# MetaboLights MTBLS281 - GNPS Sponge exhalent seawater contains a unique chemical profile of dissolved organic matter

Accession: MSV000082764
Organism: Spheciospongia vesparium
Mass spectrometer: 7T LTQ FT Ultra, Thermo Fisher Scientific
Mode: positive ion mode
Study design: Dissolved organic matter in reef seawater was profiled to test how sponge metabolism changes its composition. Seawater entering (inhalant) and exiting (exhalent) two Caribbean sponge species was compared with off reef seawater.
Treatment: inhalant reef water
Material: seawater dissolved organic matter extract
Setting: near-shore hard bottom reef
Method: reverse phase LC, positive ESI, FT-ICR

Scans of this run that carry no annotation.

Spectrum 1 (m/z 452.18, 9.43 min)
'443.0063': 0.06
'435.2106': 0.29
'434.1936': 1.00
'433.2102': 0.43
'417.0619': 0.06
'416.1660': 0.15
'409.0728': 0.07
'408.2037': 0.31
'407.1401': 0.07
'406.1017': 0.06
'405.2274': 0.06
'391.1558': 0.11
'390.1287': 0.26
'218.1170': 0.08

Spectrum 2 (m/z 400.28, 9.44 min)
'391.0503': 0.06
'383.0775': 0.30
'382.1967': 1.00
'368.2268': 0.06
'365.0897': 0.06
'364.1685': 0.16
'356.1893': 0.19
'354.1208': 0.11
'340.1646': 0.06
'260.1083': 0.32
'242.2251': 0.06
'229.0183': 0.33
'201.1309': 0.06
'172.0471': 0.24

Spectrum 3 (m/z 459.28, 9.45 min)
'442.1935': 0.47
'441.1682': 1.00
'440.2688': 0.29
'423.0692': 0.14
'416.0932': 0.10
'415.1788': 0.22
'414.1499': 0.09
'413.1098': 0.15
'400.2404': 0.08
'398.2221': 0.09
'397.2454': 0.10
'371.2360': 0.08
'220.9554': 0.08
'177.0653': 0.13

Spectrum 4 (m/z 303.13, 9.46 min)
'293.8681': 0.07
'286.1248': 0.11
'285.1047': 1.00
'284.1992': 0.24
'274.9985': 0.07
'259.1010': 0.18
'258.0447': 0.10
'257.0818': 0.14
'256.1509': 0.07
'245.1333': 0.06
'244.1191': 0.43
'243.0612': 0.10
'200.0658': 0.10
'173.9969': 0.06

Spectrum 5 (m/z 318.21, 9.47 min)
'301.1181': 0.10
'300.2006': 0.66
'290.1224': 0.05
'282.1755': 0.07
'274.0578': 0.12
'272.0587': 0.11
'259.0175': 0.06
'258.0807': 0.05
'214.1899': 1.00
'172.0405': 0.12

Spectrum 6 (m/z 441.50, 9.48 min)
'431.7291': 0.08
'425.1055': 0.06
'424.1662': 0.88
'423.0923': 1.00
'413.2307': 0.08
'411.1890': 0.05
'406.1191': 0.13
'405.1359': 0.09
'398.1295': 0.12
'397.2001': 0.19
'396.0624': 0.10
'395.1026': 0.16
'379.2231': 0.14
'351.2477': 0.05

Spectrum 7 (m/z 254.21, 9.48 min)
'244.8233': 0.07
'237.0721': 0.26
'236.1245': 1.00
'226.1518': 0.07
'224.2536': 0.06
'219.0625': 0.07
'218.1393': 0.10
'212.0723': 0.05
'209.1389': 0.05
'208.0411': 0.13
'196.0150': 0.04
'194.2106': 0.08
'180.0688': 0.72

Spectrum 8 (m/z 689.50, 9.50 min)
'680.4152': 0.17
'672.1818': 0.22
'671.2471': 1.00
'659.2071': 0.05
'658.3339': 0.06
'654.1041': 0.04
'653.2194': 0.19
'646.2465': 0.06
'645.2571': 0.24
'643.1729': 0.04
'640.9081': 0.05
'627.3181': 0.12
'609.2195': 0.05
'513.8766': 0.04

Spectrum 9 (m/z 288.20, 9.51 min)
'271.0885': 0.12
'270.1383': 1.00
'244.1289': 0.07
'243.1582': 0.05
'242.1306': 0.46
'228.1425': 0.05
'214.0687': 0.05
'200.0545': 0.19
'172.1169': 0.07
'133.9755': 0.06

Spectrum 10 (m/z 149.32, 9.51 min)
'134.9225': 0.13
'133.8714': 0.08
'132.1529': 0.20
'130.9814': 1.00
'121.8349': 0.50
'121.0341': 1.00
'119.9484': 0.20
'116.1295': 0.27
'113.9138': 0.21
'107.9553': 0.27
'107.0261': 0.27
'105.9892': 0.28
'80.8737': 0.07
'60.9451': 0.09

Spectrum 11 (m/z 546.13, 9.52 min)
'529.1748': 0.14
'528.1462': 1.00
'527.2773': 0.20
'511.1240': 0.06
'510.0943': 0.10
'502.2612': 0.08
'501.1729': 0.06
'500.1444': 0.04

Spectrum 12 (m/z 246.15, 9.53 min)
'231.0655': 0.23
'230.0848': 0.66
'229.0481': 0.18
'228.0588': 1.00
'218.0358': 0.26
'217.1055': 0.12
'216.0365': 0.23
'215.1346': 0.22
'213.0303': 0.28
'202.0378': 0.20
'200.0822': 0.24
'189.9888': 0.14
'188.0609': 0.21
'183.9818': 0.10

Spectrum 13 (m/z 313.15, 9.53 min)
'296.1100': 1.00
'295.1086': 0.19
'166.0290': 0.29
'148.9696': 0.14
'148.0095': 0.06

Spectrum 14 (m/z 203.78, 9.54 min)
'186.0780': 1.00
'185.0064': 0.33
'176.0536': 0.35
'174.9154': 0.23
'168.0672': 0.17
'161.9786': 0.15
'161.0365': 0.13
'159.0542': 0.09
'158.0969': 0.19
'157.0900': 0.12
'148.1077': 0.11
'147.0649': 0.08
'128.0082': 0.20
'125.9627': 0.25

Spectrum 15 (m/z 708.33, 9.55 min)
'699.5869': 0.12
'691.1229': 0.26
'690.1107': 1.00
'678.2452': 0.05
'676.8139': 0.08
'676.2626': 0.09
'673.0684': 0.07
'672.0639': 0.17
'665.3981': 0.09
'664.3140': 0.13
'654.2864': 0.05
'648.9172': 0.04
'646.3382': 0.12
'610.0535': 0.04

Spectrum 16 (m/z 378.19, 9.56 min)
'361.0614': 0.22
'360.2034': 1.00
'359.1426': 0.13
'334.1640': 0.06
'332.0845': 0.07

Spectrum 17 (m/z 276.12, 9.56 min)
'259.0993': 0.10
'258.0336': 1.00
'257.1167': 0.06
'248.1093': 0.10
'240.0715': 0.12
'234.0684': 0.09
'232.2540': 0.12
'231.0916': 0.08
'230.1310': 0.27
'220.0996': 0.09
'218.0542': 0.10
'216.9693': 0.07
'202.0287': 0.08
'190.0466': 0.06

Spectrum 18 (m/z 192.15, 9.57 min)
'177.1364': 0.76
'175.0592': 0.25
'173.9620': 1.00
'163.9809': 0.24
'162.0439': 0.19
'150.9881': 0.12
'150.0603': 0.91
'146.0054': 0.21
'136.0314': 0.28
'133.0799': 0.32
'123.9062': 0.29
'118.8455': 0.13
'111.9857': 0.23
'109.9188': 0.16

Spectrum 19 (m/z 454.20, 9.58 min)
'437.1413': 0.19
'436.1214': 0.55
'435.2183': 0.13
'418.2265': 0.16
'411.1798': 0.07
'410.1919': 0.40
'393.1448': 0.27
'392.1462': 1.00
'348.0892': 0.07
'334.1997': 0.16
'276.1911': 0.08
'263.1930': 0.09
'262.0812': 0.07
'220.1297': 0.18

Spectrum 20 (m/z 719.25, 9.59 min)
'702.1791': 0.10
'701.0189': 1.00
'697.4732': 0.06
'691.2111': 0.05
'687.4362': 0.10
'683.6472': 0.08
'683.0531': 0.06
'675.2620': 0.18
'674.2988': 0.04
'665.0435': 0.04
'657.1663': 0.12
'645.9587': 0.05

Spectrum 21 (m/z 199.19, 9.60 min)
'181.9565': 0.13
'180.9269': 1.00
'170.9362': 0.09
'167.1097': 0.07
'158.0388': 0.25
'157.0564': 0.07
'155.0678': 0.09
'153.0738': 0.11
'143.0907': 0.07
'141.1700': 0.08
'138.9146': 0.10
'111.1250': 0.06
'97.9502': 0.09
'82.9029': 0.08

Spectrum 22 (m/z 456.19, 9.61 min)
'439.1209': 0.22
'438.1910': 0.78
'437.2075': 0.35
'419.1190': 0.16
'413.1797': 0.13
'412.1487': 0.51
'411.1775': 0.31
'395.2097': 0.27
'394.1380': 1.00
'393.2343': 0.59
'335.1800': 0.13
'334.1972': 0.19
'263.1893': 0.13
'220.1686': 0.20

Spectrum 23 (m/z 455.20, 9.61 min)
'438.1809': 0.16
'437.1985': 0.33
'436.2091': 0.27
'418.1867': 0.20
'412.1617': 0.22
'411.1206': 0.19
'410.1371': 0.43
'394.1781': 0.51
'393.2060': 0.36
'392.1679': 1.00
'334.1295': 0.21
'276.1413': 0.12
'263.1604': 0.12
'220.1367': 0.27

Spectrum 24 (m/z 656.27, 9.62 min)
'646.8828': 0.09
'639.2411': 0.24
'638.2097': 1.00
'637.4697': 0.25
'626.1210': 0.06
'620.9844': 0.08
'620.0875': 0.20
'613.1570': 0.05
'612.1841': 0.22
'611.5184': 0.12
'603.1136': 0.09
'602.1474': 0.09
'592.3470': 0.05
'512.2710': 0.05

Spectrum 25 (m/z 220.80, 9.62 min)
'204.2424': 0.09
'203.0275': 0.96
'202.0512': 1.00
'193.0739': 0.17
'191.9794': 0.20
'191.1397': 0.12
'178.0431': 0.14
'177.0656': 0.10
'176.0075': 0.10
'175.0212': 0.14
'174.0470': 0.09
'164.0215': 0.08
'161.0768': 0.10
'150.1268': 0.11

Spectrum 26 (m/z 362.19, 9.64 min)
'352.8974': 0.06
'345.0869': 0.21
'344.1785': 1.00
'343.1323': 0.14
'330.1070': 0.07
'326.2062': 0.20
'319.1757': 0.07
'318.1239': 0.11
'317.1549': 0.10
'316.1069': 0.18
'298.1449': 0.13
'267.1160': 0.07
'169.0512': 0.07
'111.0379': 0.08

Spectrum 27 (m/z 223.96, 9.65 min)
'207.0993': 0.15
'205.9886': 0.90
'204.9669': 1.00
'196.0621': 0.10
'195.1398': 0.07
'182.1386': 0.08
'181.1675': 0.09
'180.0862': 0.09
'178.0058': 0.19
'177.0287': 0.19
'165.0552': 0.18
'164.0553': 0.10
'162.9498': 0.15
'153.0255': 0.09

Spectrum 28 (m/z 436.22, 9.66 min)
'419.1184': 0.24
'418.1186': 0.76
'417.2420': 0.15
'401.1031': 0.09
'400.2110': 0.10
'392.2796': 0.13
'391.1341': 0.07
'390.2170': 0.11
'376.2350': 0.08
'375.1010': 0.13
'374.1251': 0.07
'363.1353': 1.00
'170.0578': 0.33
'125.9615': 0.18

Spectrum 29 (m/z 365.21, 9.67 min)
'365.2127': 0.29
'348.1094': 0.74
'347.1169': 1.00
'346.1963': 0.35
'322.1318': 0.13
'321.1447': 0.93
'320.1778': 0.18
'319.1209': 0.17
'309.2029': 0.12
'282.1171': 0.13
'281.0862': 0.88
'231.0340': 0.60
'187.0737': 0.26
'146.9686': 0.20

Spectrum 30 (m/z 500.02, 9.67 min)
'490.8905': 0.07
'483.1404': 0.11
'482.2118': 1.00
'481.2443': 0.48
'469.2391': 0.07
'464.9399': 0.14
'464.1230': 0.12
'456.2817': 0.11
'455.1560': 0.12
'454.1393': 0.05
'453.1593': 0.05
'441.3043': 0.06
'438.1885': 0.07
'437.1307': 0.07

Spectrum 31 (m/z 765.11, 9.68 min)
'755.6651': 0.09
'748.2715': 0.09
'747.1380': 1.00
'746.2699': 0.49
'745.7393': 0.16
'734.2296': 0.05
'729.3287': 0.13
'728.3348': 0.08
'721.1812': 0.23
'720.1694': 0.21
'719.1253': 0.05
'711.0640': 0.06
'703.3394': 0.08
'676.1816': 0.05

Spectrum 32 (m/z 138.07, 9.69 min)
'121.0209': 0.22
'119.8970': 1.00
'116.9226': 0.04
'110.0798': 0.27
'96.9244': 0.23
'95.9672': 0.60
'68.9234': 0.05

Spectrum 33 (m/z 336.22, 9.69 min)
'319.1123': 0.14
'318.1238': 1.00
'300.1594': 0.13
'292.2170': 0.08
'291.1729': 0.05
'290.1300': 0.11
'274.1128': 0.05
'272.1519': 0.11
'234.0839': 0.05

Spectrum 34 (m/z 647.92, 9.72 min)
'638.8024': 0.06
'631.2809': 0.08
'630.7167': 0.07
'630.0676': 1.00
'629.1576': 0.89
'613.1382': 0.05
'612.0875': 0.20
'611.1620': 0.10
'604.2450': 0.26
'603.1638': 0.21
'601.2490': 0.07
'586.3632': 0.08
'585.0494': 0.07
'567.3616': 0.05

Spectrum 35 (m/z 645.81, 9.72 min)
'636.1902': 0.09
'628.8525': 0.14
'628.1023': 1.00
'627.0789': 0.94
'610.1796': 0.18
'609.1296': 0.24
'602.1548': 0.24
'601.2637': 0.19
'600.1754': 0.06
'599.2651': 0.05
'583.1998': 0.11
'570.8206': 0.06
'565.2332': 0.10
'500.2586': 0.06

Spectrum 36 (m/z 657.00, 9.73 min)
'647.3160': 0.11
'639.6524': 0.12
'639.0985': 1.00
'638.0914': 0.74
'627.1035': 0.06
'624.2597': 0.07
'621.0976': 0.20
'620.0045': 0.13
'613.3065': 0.14
'612.3109': 0.34
'595.2908': 0.07
'594.3043': 0.08
'577.1448': 0.07
'576.2224': 0.11

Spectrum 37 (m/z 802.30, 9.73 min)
'793.1941': 0.12
'787.3328': 0.17
'785.0213': 0.12
'784.1951': 1.00
'783.3671': 0.23
'781.3856': 0.09
'780.3988': 0.06
'767.4673': 0.09
'766.7823': 0.09
'766.2219': 0.27
'758.1233': 0.13
'757.3207': 0.09
'740.2234': 0.12
'739.1362': 0.07

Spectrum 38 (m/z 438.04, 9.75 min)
'421.1338': 0.21
'420.1584': 1.00
'419.2239': 0.60
'402.1127': 0.14
'401.2085': 0.07
'394.1534': 0.19
'393.0864': 0.15
'392.2276': 0.14
'391.2032': 0.07
'378.0812': 0.08
'376.2218': 0.08
'311.0874': 0.63
'310.1003': 0.12
'238.0928': 0.12

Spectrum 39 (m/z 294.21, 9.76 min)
'277.0912': 0.30
'276.0602': 1.00
'266.1846': 0.07
'258.1812': 0.06
'250.1229': 0.10
'249.1461': 0.05
'248.0790': 0.16
'234.1662': 0.04

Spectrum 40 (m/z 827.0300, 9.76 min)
'817.2632': 0.09
'811.5818': 0.10
'809.1577': 1.00
'808.3065': 0.69
'791.0729': 0.21
'790.1708': 0.11
'783.3522': 0.12
'782.2786': 0.27
'780.4202': 0.08
'772.9259': 0.06
'765.2929': 0.08
'764.3408': 0.12
'761.5441': 0.06
'747.0952': 0.06

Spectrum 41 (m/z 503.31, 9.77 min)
'493.9338': 0.05
'486.1364': 0.43
'485.1120': 1.00
'468.1477': 0.07
'467.0872': 0.20
'459.1940': 0.34
'457.0973': 0.12
'443.1004': 0.06
'441.2675': 0.07
'415.1298': 0.11
'371.3300': 0.05
'309.1858': 0.06
'220.9897': 0.10
'176.9260': 0.12

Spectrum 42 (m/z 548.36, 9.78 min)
'531.1567': 0.43
'530.2323': 0.65
'512.9310': 0.12
'512.1688': 0.11
'505.1842': 0.06
'503.9704': 0.11
'503.1853': 1.00
'502.0732': 0.04
'486.3658': 0.05
'415.2834': 0.05
'177.1234': 0.05

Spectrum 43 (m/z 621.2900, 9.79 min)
'604.1819': 0.22
'603.1768': 1.00
'602.3022': 0.07
'585.2684': 0.13
'577.3425': 0.09
'575.2128': 0.05
'560.1151': 0.06
'559.1791': 0.09
'549.1636': 0.05
'500.1991': 0.07
'426.1865': 0.25
'304.1410': 0.06
'259.0582': 0.06
'245.1638': 0.06

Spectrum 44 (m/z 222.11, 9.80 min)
'205.0433': 0.04
'203.9895': 1.00
'194.1085': 0.11
'176.0556': 0.38

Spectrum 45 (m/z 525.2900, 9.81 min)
'515.6642': 0.08
'508.1833': 0.35
'507.0782': 1.00
'502.9972': 0.05
'490.1505': 0.10
'489.0827': 0.12
'488.2034': 0.04
'482.2211': 0.05
'481.2252': 0.18
'480.1602': 0.10
'479.1299': 0.09
'463.1810': 0.08
'461.2369': 0.04
'435.0881': 0.04

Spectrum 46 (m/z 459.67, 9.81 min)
'450.8522': 0.06
'443.1022': 0.08
'442.1996': 0.97
'441.1270': 1.00
'429.1505': 0.08
'426.9329': 0.06
'424.1241': 0.11
'423.2377': 0.12
'416.2409': 0.19
'415.1877': 0.12
'414.1176': 0.07
'413.1537': 0.09
'398.1364': 0.09
'397.1599': 0.08

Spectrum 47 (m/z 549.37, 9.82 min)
'539.8901': 0.11
'533.0586': 0.07
'532.3703': 0.20
'531.8550': 0.39
'531.0172': 1.00
'517.1820': 0.07
'514.0882': 0.11
'513.1837': 0.21
'506.2816': 0.08
'505.2529': 0.20
'504.2112': 0.53
'503.2803': 0.49
'488.2178': 0.06
'487.1401': 0.07

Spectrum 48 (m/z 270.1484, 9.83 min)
'252.1168': 1.00
'242.0741': 0.22
'234.1355': 0.51
'226.0889': 0.23
'224.0905': 0.65
'211.1043': 0.06
'210.0602': 0.38
'208.0796': 0.07
'202.0995': 0.14
'198.0892': 0.09
'196.1431': 0.09
'184.1219': 0.13
'170.0333': 0.98
'133.9817': 0.07

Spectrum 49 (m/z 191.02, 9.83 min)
'191.0228': 1.00
'174.8886': 0.08
'173.9997': 0.32
'173.0257': 0.67
'171.8936': 0.11
'164.1723': 0.11
'163.1771': 0.57
'162.0901': 0.14
'149.8120': 0.86
'148.9678': 0.09
'148.0457': 0.13
'147.0650': 0.10
'145.9743': 0.07
'144.9380': 0.35

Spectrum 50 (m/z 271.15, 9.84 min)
'254.0696': 0.05
'253.0906': 1.00
'243.1379': 0.10
'235.1645': 0.17
'227.1669': 0.08
'225.1488': 0.23
'211.0228': 0.11
'208.8684': 0.04
'199.1775': 0.04
'171.0322': 0.19
'169.9955': 0.08

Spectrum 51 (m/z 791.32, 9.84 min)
'774.1086': 0.12
'773.1767': 1.00
'760.1804': 0.06
'755.6447': 0.08
'755.0317': 0.16
'754.1048': 0.07
'747.1750': 0.25
'745.3030': 0.07
'731.4244': 0.06
'711.2176': 0.10
'694.5347': 0.06
'676.4625': 0.07
'617.6839': 0.06
'581.2638': 0.07

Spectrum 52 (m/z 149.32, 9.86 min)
'131.0651': 0.60
'121.0595': 1.00
'117.1385': 0.16
'109.1080': 0.28
'107.0253': 0.18
'105.8935': 0.14
'104.9708': 0.04
'103.9471': 0.12
'102.9457': 0.05
'92.9806': 0.16

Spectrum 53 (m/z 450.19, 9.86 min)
'433.1371': 0.39
'432.1647': 1.00
'431.3081': 0.28
'418.0912': 0.06
'415.0339': 0.07
'414.1631': 0.22
'413.3424': 0.06
'406.1751': 0.16
'405.1498': 0.14
'404.0777': 0.09
'388.1306': 0.07
'387.1924': 0.07
'312.1238': 0.12
'249.9905': 0.07

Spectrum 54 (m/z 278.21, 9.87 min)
'260.9767': 0.11
'260.0838': 1.00
'250.0531': 0.12
'242.1620': 0.05
'236.1780': 0.06
'234.1756': 0.13
'232.1608': 0.16
'218.1055': 0.05
'204.1000': 0.04
'178.1369': 0.78
'164.1212': 0.04

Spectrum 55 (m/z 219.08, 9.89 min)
'201.0006': 0.27
'177.0138': 0.05
'147.9714': 0.05
'146.9932': 1.00

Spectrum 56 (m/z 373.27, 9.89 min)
'356.1502': 0.09
'355.1537': 0.19
'354.1947': 0.04
'188.0882': 1.00
'155.9678': 0.12
'138.0567': 0.09

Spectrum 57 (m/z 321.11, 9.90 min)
'304.0914': 0.22
'303.0345': 1.00
'302.2738': 0.11
'293.1311': 0.17
'286.1256': 0.12
'285.0568': 0.09
'277.0768': 0.12
'276.0356': 0.14
'275.0745': 0.51
'261.0614': 0.24
'260.0270': 0.24
'259.1136': 0.10
'257.0614': 0.09
'154.0317': 0.10

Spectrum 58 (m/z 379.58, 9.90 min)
'362.1555': 0.78
'361.1568': 1.00
'348.2331': 0.07
'344.1079': 0.10
'343.0554': 0.12
'336.1793': 0.12
'335.1454': 0.20
'334.1090': 0.15
'333.1456': 0.14
'320.2644': 0.07
'318.3613': 0.08
'210.1195': 0.12
'180.0878': 0.42
'174.1760': 0.07

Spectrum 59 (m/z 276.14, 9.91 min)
'259.0621': 0.10
'258.0838': 1.00
'248.0901': 0.09
'244.1588': 0.06
'240.2276': 0.06
'234.0816': 0.13
'232.0643': 0.23
'230.1429': 0.19
'220.1517': 0.05
'218.1546': 0.07
'216.0037': 0.13
'190.1849': 0.05

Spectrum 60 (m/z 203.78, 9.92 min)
'187.0285': 0.13
'185.9857': 1.00
'185.0069': 0.35
'175.9600': 0.20
'175.0158': 0.29
'167.9697': 0.14
'162.0030': 0.16
'161.0525': 0.14
'160.0503': 0.10
'159.1042': 0.09
'158.1097': 0.08
'157.0917': 0.09
'130.0191': 0.20
'125.8963': 0.30

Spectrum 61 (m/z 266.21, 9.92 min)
'266.2100': 0.41
'249.2024': 0.09
'248.0543': 1.00
'230.1857': 0.07
'222.1801': 0.12
'220.8664': 0.04
'220.1713': 0.17
'206.1781': 0.10
'192.0954': 0.34
'180.1229': 0.06
'178.1519': 0.06
'164.1919': 0.05
'149.9774': 0.06

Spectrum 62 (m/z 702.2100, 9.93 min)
'692.7943': 0.17
'685.2681': 0.13
'684.4120': 0.64
'683.8615': 1.00
'682.9876': 0.11
'671.5770': 0.08
'669.9482': 0.11
'666.0981': 0.26
'658.1683': 0.38
'657.3557': 0.12
'648.9058': 0.12
'633.7889': 0.11
'619.5241': 0.11
'529.4822': 0.08

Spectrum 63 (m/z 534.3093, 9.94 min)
'525.1378': 0.07
'517.1750': 0.86
'516.1796': 1.00
'515.3836': 0.07
'499.0301': 0.16
'498.1098': 0.10
'491.2646': 0.06
'490.1795': 0.17
'488.1304': 0.04
'480.2762': 0.07
'475.0522': 0.04
'472.2847': 0.05
'406.3133': 0.05

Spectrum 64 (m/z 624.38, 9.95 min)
'615.2993': 0.17
'607.1421': 0.38
'606.0951': 1.00
'596.7096': 0.05
'594.1778': 0.06
'593.2239': 0.05
'592.2399': 0.06
'588.8653': 0.13
'588.0764': 0.14
'581.0967': 0.08
'580.3019': 0.18
'571.1786': 0.29
'562.1422': 0.13
'553.1660': 0.05

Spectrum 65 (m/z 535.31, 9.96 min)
'525.7235': 0.12
'518.0942': 0.49
'517.1584': 1.00
'505.0341': 0.05
'503.2653': 0.06
'500.1040': 0.14
'499.2325': 0.16
'492.2746': 0.10
'491.2342': 0.26
'490.2361': 0.06
'489.0900': 0.10
'476.2768': 0.05
'473.1105': 0.10
'453.2007': 0.05

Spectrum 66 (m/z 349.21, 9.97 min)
'340.8508': 0.07
'340.3203': 0.25
'332.1067': 0.11
'331.1420': 0.53
'321.0235': 0.04
'317.1019': 0.04
'313.2188': 0.05
'305.1541': 0.06
'304.1971': 0.04
'303.2612': 0.07
'229.1053': 0.04
'216.1018': 0.10
'215.1866': 1.00

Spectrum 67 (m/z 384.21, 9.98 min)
'367.2076': 0.12
'366.2098': 1.00
'354.2019': 0.09
'352.1068': 0.07
'349.0581': 0.04
'348.1187': 0.16
'340.1654': 0.10
'338.1192': 0.07
'296.1148': 0.06
'230.1248': 0.05
'227.2333': 0.04
'140.0089': 0.08

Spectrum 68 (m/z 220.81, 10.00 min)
'204.0842': 0.07
'203.0206': 0.78
'202.0280': 1.00
'193.0600': 0.07
'192.0409': 0.11
'178.9647': 0.11
'178.0142': 0.10
'176.9877': 0.05
'176.1533': 0.14
'175.0210': 0.07
'173.9876': 0.06
'164.1879': 0.04

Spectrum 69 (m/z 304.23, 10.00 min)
'286.9612': 0.26
'286.0848': 1.00
'275.9011': 0.10
'269.1083': 0.05
'268.1586': 0.13
'262.0484': 0.05
'260.1241': 0.24
'259.1151': 0.08
'258.1228': 0.20
'245.2537': 0.05
'244.1316': 0.11
'230.0043': 0.05
'210.0797': 0.14
'204.1661': 0.28

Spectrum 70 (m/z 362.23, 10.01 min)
'345.0873': 0.28
'344.1595': 1.00
'343.2618': 0.09
'334.2375': 0.04
'330.1660': 0.08
'326.9994': 0.09
'326.2352': 0.14
'319.1779': 0.05
'318.2247': 0.18
'317.1893': 0.08
'316.2058': 0.14
'300.1415': 0.09
'298.2534': 0.05
'220.0984': 0.11

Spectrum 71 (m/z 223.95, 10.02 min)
'207.1715': 0.24
'206.0224': 1.00
'205.1082': 0.66
'196.1082': 0.14
'195.0375': 0.14
'182.9053': 0.12
'182.0142': 0.09
'181.0279': 0.14
'179.0640': 0.14
'178.0176': 0.15
'177.0278': 0.12
'165.0917': 0.20
'164.0681': 0.11
'163.0698': 0.19

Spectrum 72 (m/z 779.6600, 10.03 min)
'770.4311': 0.12
'762.3920': 0.48
'761.1279': 1.00
'757.1420': 0.08
'748.3915': 0.15
'743.0236': 0.25
'740.7018': 0.05
'736.2395': 0.12
'735.2393': 0.27
'731.6233': 0.07
'719.3104': 0.05
'717.3082': 0.11
'680.9442': 0.08
'605.1839': 0.05

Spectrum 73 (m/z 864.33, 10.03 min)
'847.5643': 0.09
'846.9693': 0.08
'846.1896': 1.00
'845.3828': 0.10
'834.2237': 0.06
'833.6754': 0.08
'833.0919': 0.12
'828.5947': 0.16
'820.4087': 0.36
'818.3654': 0.06
'815.8725': 0.06
'802.4064': 0.06
'783.4272': 0.08
'701.7128': 0.06

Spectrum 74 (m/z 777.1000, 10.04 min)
'767.9696': 0.18
'760.1828': 0.06
'759.2432': 1.00
'758.2792': 0.73
'744.3193': 0.07
'742.1001': 0.07
'741.3177': 0.16
'740.1241': 0.10
'733.0639': 0.17
'732.2975': 0.11
'731.2313': 0.12
'714.3234': 0.10
'713.1055': 0.07
'697.2559': 0.13

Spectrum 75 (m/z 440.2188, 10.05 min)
'423.2495': 0.09
'422.2424': 0.43
'411.1876': 0.15
'410.2082': 0.57
'396.1994': 0.11
'379.1448': 0.25
'378.1602': 1.00
'334.1892': 0.30
'276.1627': 0.09
'263.1851': 0.08
'262.1091': 0.07
'220.1732': 0.38
'178.1305': 0.10
'176.0961': 0.11

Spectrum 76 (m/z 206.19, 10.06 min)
'191.0562': 1.00
'188.0777': 0.64
'178.0843': 0.16
'176.0845': 0.17
'164.0659': 0.58
'163.0604': 0.09
'162.1348': 0.07
'161.1497': 0.05
'160.0777': 0.06
'150.0543': 0.14
'147.1339': 0.05
'134.9083': 0.04

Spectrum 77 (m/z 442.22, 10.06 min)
'425.2388': 0.20
'424.1329': 0.58
'423.3105': 0.17
'413.2101': 0.13
'412.2295': 0.55
'411.2160': 0.17
'398.1621': 0.15
'381.1890': 0.17
'380.2317': 1.00
'379.2249': 0.33
'335.1793': 0.13
'334.1829': 0.26
'221.1860': 0.14
'220.1663': 0.40

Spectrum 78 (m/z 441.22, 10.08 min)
'424.2334': 0.20
'423.1217': 0.39
'422.2144': 0.29
'412.1917': 0.43
'411.1043': 0.33
'410.2133': 0.65
'380.2042': 0.85
'379.2068': 0.61
'378.1845': 1.00
'334.1147': 0.50
'221.1510': 0.18
'220.1358': 0.71
'178.1223': 0.19
'176.0769': 0.18

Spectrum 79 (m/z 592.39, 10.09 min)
'583.7760': 0.07
'582.9630': 0.06
'575.1102': 0.36
'574.2253': 0.70
'573.6617': 0.09
'561.2219': 0.07
'557.2057': 0.14
'556.2352': 0.14
'549.0115': 0.11
'548.1575': 0.15
'547.2524': 1.00
'530.1838': 0.11
'503.1610': 0.09
'459.2666': 0.07

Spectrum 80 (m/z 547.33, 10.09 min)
'530.1464': 0.35
'529.2328': 1.00
'528.3796': 0.12
'512.0841': 0.08
'511.1250': 0.22
'503.2018': 0.36
'502.3916': 0.10
'485.1461': 0.08
'459.2979': 0.22
'402.2976': 0.08
'309.1541': 0.13
'265.1094': 0.08
'220.9766': 0.10
'177.0448': 0.16

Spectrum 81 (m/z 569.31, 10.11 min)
'560.4835': 0.12
'552.1275': 0.28
'551.1841': 1.00
'550.2468': 0.11
'534.1640': 0.09
'533.1669': 0.15
'532.3644': 0.06
'526.1087': 0.09
'525.1819': 0.26
'524.1293': 0.08
'515.2043': 0.05
'507.3973': 0.06
'504.5745': 0.05
'489.1428': 0.04

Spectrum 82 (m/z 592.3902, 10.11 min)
'576.0935': 0.35
'575.1276': 1.00
'558.1277': 0.11
'557.1479': 0.18
'550.2505': 0.05
'549.3517': 0.15
'548.1766': 0.58
'547.2367': 0.82
'531.2391': 0.07
'530.0956': 0.05
'522.2304': 0.07
'512.9745': 0.05
'265.1423': 0.05
'221.0027': 0.05

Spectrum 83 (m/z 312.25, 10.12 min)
'295.0478': 0.10
'294.1501': 1.00
'276.2068': 0.10
'186.1089': 0.27

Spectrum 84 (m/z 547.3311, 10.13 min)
'531.1310': 0.47
'530.1133': 1.00
'529.3227': 0.07
'513.2121': 0.16
'512.2059': 0.16
'505.0956': 0.06
'504.2487': 0.21
'503.3737': 0.10
'502.0697': 0.06
'499.7178': 0.05
'487.2561': 0.08
'486.2299': 0.08
'420.1590': 0.04
'309.3100': 0.05

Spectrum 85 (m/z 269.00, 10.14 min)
'251.9965': 0.06
'251.0147': 0.85
'250.1333': 0.36
'241.1609': 0.08
'233.2168': 0.10
'225.1270': 0.12
'223.9867': 0.06
'223.0888': 0.13
'210.1438': 0.10
'193.0743': 0.10
'180.1051': 0.10
'175.1344': 0.06
'140.9990': 1.00
'123.0918': 0.13

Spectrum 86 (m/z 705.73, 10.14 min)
'688.1780': 0.62
'687.5443': 0.32
'687.0212': 1.00
'675.8657': 0.08
'669.4094': 0.35
'662.1544': 0.12
'661.2002': 0.22
'656.2996': 0.09
'652.0491': 0.07
'651.3254': 0.08
'646.1622': 0.08
'643.1273': 0.10
'617.2475': 0.07
'562.4491': 0.07

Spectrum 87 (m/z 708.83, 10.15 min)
'692.1479': 0.06
'691.1578': 0.76
'690.2185': 1.00
'676.3466': 0.07
'673.1180': 0.17
'672.0386': 0.25
'665.1782': 0.20
'664.1700': 0.20
'654.5365': 0.06
'647.4442': 0.10
'646.2929': 0.11
'634.0955': 0.10
'605.3067': 0.06
'579.1599': 0.07

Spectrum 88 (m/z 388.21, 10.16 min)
'371.1582': 0.15
'370.2004': 0.67
'360.2754': 0.19
'352.1374': 0.08
'346.1854': 0.20
'344.1731': 1.00
'342.2090': 0.11
'326.1750': 0.08
'271.0581': 0.45
'258.1586': 0.35
'197.0921': 0.07
'190.0622': 0.27
'162.1492': 0.08
'159.0414': 0.16

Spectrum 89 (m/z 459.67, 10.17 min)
'450.9311': 0.07
'443.1643': 0.07
'442.2139': 1.00
'441.1837': 0.89
'429.2780': 0.07
'427.2358': 0.10
'425.0778': 0.07
'424.1435': 0.10
'416.2614': 0.18
'415.2048': 0.21
'414.1009': 0.14
'413.0808': 0.10
'398.1255': 0.07
'397.2256': 0.10

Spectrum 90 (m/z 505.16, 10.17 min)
'488.2780': 0.10
'487.1643': 1.00
'486.5276': 0.19
'469.1535': 0.06
'461.3020': 0.07

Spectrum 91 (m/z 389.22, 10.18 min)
'372.1793': 0.17
'371.1594': 1.00
'362.1853': 0.09
'361.1188': 0.14
'354.0248': 0.07
'353.0703': 0.09
'347.2863': 0.07
'345.1953': 0.69
'344.2009': 0.08
'343.0984': 0.22
'325.1063': 0.10
'272.0154': 0.25
'259.2525': 0.23
'191.0449': 0.10
